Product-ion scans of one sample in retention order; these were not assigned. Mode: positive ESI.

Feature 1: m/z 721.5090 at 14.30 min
Peak m/z | I(rel)
:--- | :---
226.9462 | 0.059
266.9861 | 0.043
406.8233 | 0.041
439.1982 | 0.036
448.9994 | 0.037
452.8946 | 0.047
551.3257 | 0.051
558.8074 | 0.056
595.4700 | 0.037
609.3849 | 0.038
663.4539 | 0.051
685.4404 | 1.000
686.4391 | 0.141
721.5085 | 0.465

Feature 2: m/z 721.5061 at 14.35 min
Peak m/z | I(rel)
:--- | :---
216.9215 | 0.132
221.1094 | 0.066
226.9538 | 0.242
358.9572 | 0.083
420.8867 | 0.112
447.9016 | 0.075
556.8616 | 0.086
583.8761 | 0.070
663.4675 | 0.129
675.8862 | 0.066
685.3483 | 0.066
685.4344 | 0.936
686.4383 | 0.181
721.5083 | 1.000

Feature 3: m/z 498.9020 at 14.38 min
Peak m/z | I(rel)
:--- | :---
90.9753 | 0.155
158.9639 | 0.378
159.9615 | 0.049
175.9579 | 0.060
184.8711 | 0.046
190.8997 | 0.054
206.8801 | 0.055
216.9239 | 0.047
226.9208 | 0.062
226.9519 | 1.000
230.2082 | 0.062
294.9514 | 0.055
362.9363 | 0.149
430.9000 | 0.076

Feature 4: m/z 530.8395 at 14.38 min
Peak m/z | I(rel)
:--- | :---
90.9762 | 0.396
140.0797 | 0.101
158.9639 | 0.356
170.0271 | 0.072
185.0417 | 0.078
191.9065 | 0.072
209.8941 | 0.075
222.9090 | 0.086
226.9534 | 1.000
227.9525 | 0.075
316.8069 | 0.078
362.9273 | 0.216
486.9750 | 0.078
488.9514 | 0.075

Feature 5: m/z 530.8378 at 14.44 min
Peak m/z | I(rel)
:--- | :---
90.9755 | 0.562
140.9791 | 0.083
158.9639 | 0.366
185.8921 | 0.060
216.9113 | 0.062
226.9535 | 1.000
227.9397 | 0.065
227.9662 | 0.065
247.1540 | 0.065
345.8711 | 0.071
362.9345 | 0.094
473.2080 | 0.069
527.9650 | 0.060
528.3021 | 0.076

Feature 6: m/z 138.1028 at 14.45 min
Peak m/z | I(rel)
:--- | :---
80.9452 | 0.045
83.0593 | 0.050
98.0988 | 0.071
116.9771 | 0.097
121.0758 | 0.047
138.1042 | 1.000

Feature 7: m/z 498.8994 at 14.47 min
Peak m/z | I(rel)
:--- | :---
90.9763 | 0.535
158.9642 | 0.651
184.8764 | 0.106
226.9525 | 1.000
232.1367 | 0.112
277.0252 | 0.096
294.9375 | 0.157
362.9274 | 0.461
364.9969 | 0.099
371.0263 | 0.122
430.9208 | 0.189
458.9804 | 0.103
496.3288 | 0.138
496.5058 | 0.099

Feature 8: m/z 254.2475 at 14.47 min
Peak m/z | I(rel)
:--- | :---
82.9455 | 0.127
87.0547 | 0.102
90.9721 | 0.074
98.1039 | 0.107
110.0967 | 0.123
111.1151 | 0.086
125.1318 | 0.107
135.0681 | 0.098
170.1003 | 0.074
184.8880 | 0.082
194.0888 | 0.057
212.2350 | 0.111
236.1951 | 0.094
254.2507 | 1.000

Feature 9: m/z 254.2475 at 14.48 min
Peak m/z | I(rel)
:--- | :---
85.0992 | 0.101
112.1104 | 0.068
118.9663 | 0.078
128.9545 | 0.084
158.9650 | 0.081
175.1132 | 0.071
184.0850 | 0.039
184.8873 | 0.247
187.1208 | 0.071
196.1079 | 0.058
200.1245 | 0.065
212.2380 | 0.302
254.2446 | 1.000

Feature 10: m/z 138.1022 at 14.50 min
Peak m/z | I(rel)
:--- | :---
111.0859 | 0.043
138.1022 | 1.000

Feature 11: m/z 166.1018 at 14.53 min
Peak m/z | I(rel)
:--- | :---
89.8709 | 0.172
107.0600 | 0.214
109.0252 | 0.186
109.0644 | 0.303
110.0824 | 0.207
113.1088 | 0.193
124.0864 | 1.000
125.0828 | 0.738
127.0504 | 0.200
137.0708 | 0.207
141.9861 | 0.152
148.0924 | 0.186
149.0827 | 0.297
150.0927 | 0.159

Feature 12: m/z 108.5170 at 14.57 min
Peak m/z | I(rel)
:--- | :---
98.5128 | 1.000

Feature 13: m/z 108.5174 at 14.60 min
Peak m/z | I(rel)
:--- | :---
98.9500 | 1.000

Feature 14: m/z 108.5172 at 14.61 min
Peak m/z | I(rel)
:--- | :---
98.9479 | 1.000

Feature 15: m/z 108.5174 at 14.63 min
Peak m/z | I(rel)
:--- | :---
96.0057 | 0.384
98.0112 | 1.000
98.9487 | 0.192
106.0084 | 0.384

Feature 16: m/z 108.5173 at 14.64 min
Peak m/z | I(rel)
:--- | :---
84.0029 | 0.077
87.0035 | 0.035
93.9575 | 0.067
95.0108 | 0.059
96.0089 | 0.059
97.0083 | 0.331
98.0139 | 1.000
100.0201 | 0.052
101.0108 | 0.148
103.0655 | 0.064
105.0130 | 0.067
106.0152 | 0.235
107.0172 | 0.240

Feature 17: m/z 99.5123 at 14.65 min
Peak m/z | I(rel)
:--- | :---
78.9968 | 0.023
88.0045 | 0.439
89.0032 | 0.049
96.0098 | 0.022
97.0093 | 1.000
98.0075 | 0.167

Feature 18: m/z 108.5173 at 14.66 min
Peak m/z | I(rel)
:--- | :---
77.9936 | 0.074
87.0040 | 0.576
88.0249 | 0.070
89.9585 | 0.072
92.9461 | 0.044
95.0115 | 0.094
96.0082 | 0.469
97.0113 | 0.266
97.9859 | 0.048
98.0122 | 1.000
98.9501 | 0.094
100.0180 | 0.048
104.0379 | 0.065
106.0143 | 0.083

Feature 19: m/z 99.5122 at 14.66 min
Peak m/z | I(rel)
:--- | :---
74.9356 | 0.024
87.0036 | 0.097
88.0040 | 0.351
89.0040 | 0.047
96.0102 | 0.036
97.0091 | 1.000
98.0072 | 0.250

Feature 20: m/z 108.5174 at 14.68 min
Peak m/z | I(rel)
:--- | :---
78.0005 | 0.094
86.0078 | 0.149
86.0276 | 0.060
87.0037 | 0.922
88.0024 | 0.111
88.0228 | 0.129
94.9430 | 0.065
96.0079 | 1.000
98.0135 | 0.725
99.0157 | 0.096
105.0141 | 0.107
106.0117 | 0.072
106.9616 | 0.065
107.0163 | 0.109

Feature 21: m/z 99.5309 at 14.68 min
Peak m/z | I(rel)
:--- | :---
76.0669 | 0.036
79.0180 | 0.025
87.0052 | 0.138
87.8712 | 0.025
88.0051 | 0.448
88.9998 | 0.033
96.0102 | 0.060
97.0094 | 1.000
97.1125 | 0.035
98.0061 | 0.161

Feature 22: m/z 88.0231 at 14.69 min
Peak m/z | I(rel)
:--- | :---
77.9987 | 1.000

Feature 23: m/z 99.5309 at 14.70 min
Peak m/z | I(rel)
:--- | :---
77.9991 | 0.038
79.0153 | 0.079
87.0039 | 0.624
88.0034 | 0.275
88.0229 | 0.135
90.9487 | 0.046
96.0090 | 0.554
97.0094 | 1.000
97.0519 | 0.036
98.0110 | 0.109

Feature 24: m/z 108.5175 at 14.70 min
Peak m/z | I(rel)
:--- | :---
76.9999 | 0.052
77.9996 | 0.109
86.0063 | 0.066
87.0049 | 1.000
89.0074 | 0.032
95.0109 | 0.081
95.0324 | 0.059
96.0089 | 0.632
97.9493 | 0.047
98.0127 | 0.196
99.9480 | 0.040
104.0198 | 0.039
104.0365 | 0.085
105.0143 | 0.096

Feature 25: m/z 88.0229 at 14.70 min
Peak m/z | I(rel)
:--- | :---
77.9966 | 0.304
86.0049 | 1.000

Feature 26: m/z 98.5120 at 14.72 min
Peak m/z | I(rel)
:--- | :---
77.0004 | 0.030
77.9998 | 0.066
79.0171 | 0.024
86.0261 | 0.030
87.0039 | 1.000
88.0055 | 0.109
88.0245 | 0.057
90.0100 | 0.034
90.9469 | 0.046
96.0079 | 0.790
97.0091 | 0.295

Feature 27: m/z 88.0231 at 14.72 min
Peak m/z | I(rel)
:--- | :---
77.9969 | 0.254
85.9693 | 0.283
86.0076 | 1.000
88.0248 | 0.406

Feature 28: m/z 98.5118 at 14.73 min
Peak m/z | I(rel)
:--- | :---
77.0036 | 0.021
77.9975 | 0.057
86.0063 | 0.032
87.0047 | 1.000
88.9503 | 0.040
89.0066 | 0.028
90.9486 | 0.032
90.9940 | 0.021
95.0107 | 0.043
96.0091 | 0.945
96.0315 | 0.023
97.0055 | 0.042

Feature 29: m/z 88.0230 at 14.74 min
Peak m/z | I(rel)
:--- | :---
77.9981 | 0.156
86.0070 | 1.000

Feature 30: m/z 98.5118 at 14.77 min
Peak m/z | I(rel)
:--- | :---
77.9992 | 0.050
86.0060 | 0.024
87.0037 | 0.905
88.0236 | 0.031
90.9475 | 0.067
95.0110 | 0.057
96.0094 | 1.000

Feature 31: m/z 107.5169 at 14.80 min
Peak m/z | I(rel)
:--- | :---
77.0033 | 0.126
77.0410 | 0.085
85.9659 | 0.072
86.0064 | 0.864
87.0006 | 0.062
94.0131 | 0.059
95.0116 | 1.000
96.0139 | 0.067
97.0085 | 0.131
97.9513 | 0.067
99.0137 | 0.110
99.9283 | 0.085
103.9957 | 0.069
104.0179 | 0.264

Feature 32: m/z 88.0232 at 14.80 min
Peak m/z | I(rel)
:--- | :---
77.0032 | 0.114
77.9990 | 0.073
86.0065 | 1.000

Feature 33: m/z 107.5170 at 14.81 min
Peak m/z | I(rel)
:--- | :---
77.0011 | 0.105
78.9985 | 0.102
81.9982 | 0.084
86.0051 | 0.498
87.0033 | 0.172
88.9513 | 0.158
94.9901 | 0.168
95.0115 | 1.000
95.0355 | 0.140
96.0108 | 0.586
97.9555 | 0.098
104.0360 | 0.109

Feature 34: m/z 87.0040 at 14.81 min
Peak m/z | I(rel)
:--- | :---
76.9986 | 0.440
87.0021 | 1.000

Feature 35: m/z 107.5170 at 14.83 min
Peak m/z | I(rel)
:--- | :---
86.0068 | 1.000
87.0064 | 0.188
90.9047 | 0.059
94.9736 | 0.085
95.0116 | 0.353
95.0658 | 0.109
96.0056 | 0.262
97.0061 | 0.215
97.9540 | 0.085
99.9492 | 0.050

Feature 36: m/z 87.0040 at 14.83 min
Peak m/z | I(rel)
:--- | :---
77.0028 | 0.235
77.0210 | 0.167
87.0045 | 1.000

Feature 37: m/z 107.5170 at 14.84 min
Peak m/z | I(rel)
:--- | :---
78.0018 | 0.097
81.9977 | 0.075
86.0062 | 1.000
86.9807 | 0.083
87.0006 | 0.214
88.9517 | 0.117
95.0111 | 0.978
96.0091 | 0.342
97.0092 | 0.161
98.1018 | 0.036

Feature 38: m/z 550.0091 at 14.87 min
Peak m/z | I(rel)
:--- | :---
115.9608 | 0.194
133.9699 | 0.139
151.9787 | 0.044
184.9628 | 0.041
250.9136 | 0.050
321.9280 | 0.055
525.9992 | 0.097
526.4968 | 0.039
526.9948 | 1.000
527.4899 | 0.292
536.9982 | 0.070
537.9972 | 0.046
538.5036 | 0.112
538.9960 | 0.045

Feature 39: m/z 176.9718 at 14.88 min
Peak m/z | I(rel)
:--- | :---
114.0007 | 0.174
114.9702 | 0.321
131.9767 | 0.183
135.9418 | 0.261
139.9789 | 0.225
146.9572 | 0.183
149.9766 | 0.165
150.0093 | 0.147
153.9560 | 0.298
158.0051 | 0.202
158.9611 | 0.693
161.9810 | 0.151
162.9732 | 0.775
176.9736 | 1.000

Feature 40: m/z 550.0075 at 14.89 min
Peak m/z | I(rel)
:--- | :---
115.9610 | 0.197
133.9699 | 0.298
151.9803 | 0.080
184.9542 | 0.045
185.9506 | 0.041
246.9207 | 0.044
247.9320 | 0.146
321.9272 | 0.064
470.9876 | 0.040
525.9975 | 0.132
526.4890 | 0.058
526.9940 | 1.000
527.4919 | 0.254
538.5034 | 0.171

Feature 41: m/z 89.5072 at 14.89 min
Peak m/z | I(rel)
:--- | :---
77.9993 | 0.075
86.0070 | 0.073
87.0037 | 1.000

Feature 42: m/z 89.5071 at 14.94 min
Peak m/z | I(rel)
:--- | :---
77.9985 | 0.039
86.0077 | 0.043
87.0041 | 1.000
88.0047 | 0.028

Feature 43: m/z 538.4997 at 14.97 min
Peak m/z | I(rel)
:--- | :---
493.7737 | 0.204
497.7903 | 0.188
498.4947 | 0.357
502.7328 | 0.192
504.4327 | 0.196
507.5012 | 0.302
507.8451 | 0.204
507.9967 | 0.267
508.7493 | 0.263
509.9982 | 0.828
510.4987 | 0.196
512.7661 | 0.267
519.0070 | 1.000
519.5423 | 0.247

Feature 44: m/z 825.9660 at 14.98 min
Peak m/z | I(rel)
:--- | :---
263.9021 | 0.159
264.8873 | 0.045
265.9036 | 0.042
337.8951 | 0.051
357.8984 | 0.075
358.8945 | 0.042
449.9162 | 0.056
469.9203 | 0.075
471.9136 | 0.055
581.9310 | 0.101
583.9238 | 0.061
693.9504 | 0.147
822.0240 | 0.045
825.9643 | 1.000

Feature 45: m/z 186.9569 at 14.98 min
Peak m/z | I(rel)
:--- | :---
90.9464 | 0.293
107.9530 | 0.149
114.9703 | 0.265
117.9794 | 0.200
118.9360 | 0.132
121.9582 | 0.155
126.9588 | 0.208
128.9497 | 0.352
135.9426 | 0.352
136.9548 | 0.338
145.9335 | 0.287
146.9645 | 0.259
163.9377 | 0.220
181.9516 | 1.000

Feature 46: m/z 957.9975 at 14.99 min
Peak m/z | I(rel)
:--- | :---
141.8557 | 0.211
270.9463 | 0.108
272.9400 | 0.131
342.9285 | 0.188
353.9115 | 0.127
364.9637 | 0.183
693.9711 | 0.178
713.9603 | 0.174
825.9537 | 0.155
839.2349 | 0.117
852.8179 | 0.108
861.4976 | 0.122
864.2171 | 0.113
957.9861 | 1.000

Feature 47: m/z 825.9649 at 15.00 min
Peak m/z | I(rel)
:--- | :---
263.9016 | 0.080
315.9043 | 0.028
335.9004 | 0.044
337.8969 | 0.052
338.9025 | 0.034
357.9051 | 0.044
467.9217 | 0.043
469.9117 | 0.032
581.9403 | 0.106
583.9306 | 0.042
677.9848 | 0.036
693.9377 | 0.075
822.0217 | 0.058
825.9661 | 1.000

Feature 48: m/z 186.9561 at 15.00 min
Peak m/z | I(rel)
:--- | :---
90.9464 | 0.176
98.9694 | 0.176
105.9340 | 0.264
117.9802 | 0.425
118.9433 | 0.249
119.9493 | 0.253
128.9488 | 0.253
135.9450 | 0.820
136.9496 | 0.253
146.9640 | 0.215
153.9574 | 0.207
154.9614 | 0.184
163.9413 | 1.000
181.9491 | 0.874

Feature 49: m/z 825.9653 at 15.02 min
Peak m/z | I(rel)
:--- | :---
254.9299 | 0.065
263.8997 | 0.187
270.9334 | 0.068
357.9085 | 0.145
469.9181 | 0.152
543.9527 | 0.068
561.9142 | 0.085
581.9263 | 0.069
583.9373 | 0.094
677.9678 | 0.066
693.9466 | 0.193
694.9686 | 0.069
695.9418 | 0.111
825.9644 | 1.000

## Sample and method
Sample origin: Citrus sinensis
Acquired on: maXis 4G
Study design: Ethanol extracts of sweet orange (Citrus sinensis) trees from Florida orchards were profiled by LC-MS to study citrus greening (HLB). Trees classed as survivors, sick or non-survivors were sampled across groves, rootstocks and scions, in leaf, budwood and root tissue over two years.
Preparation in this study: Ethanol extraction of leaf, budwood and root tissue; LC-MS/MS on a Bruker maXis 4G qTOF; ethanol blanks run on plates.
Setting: orchard grove
Material: Leaf
Strain: Parson Brown scion
Disease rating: 0.5
Genotype: rootstock Sour Orange
Extract: ethanol
Title: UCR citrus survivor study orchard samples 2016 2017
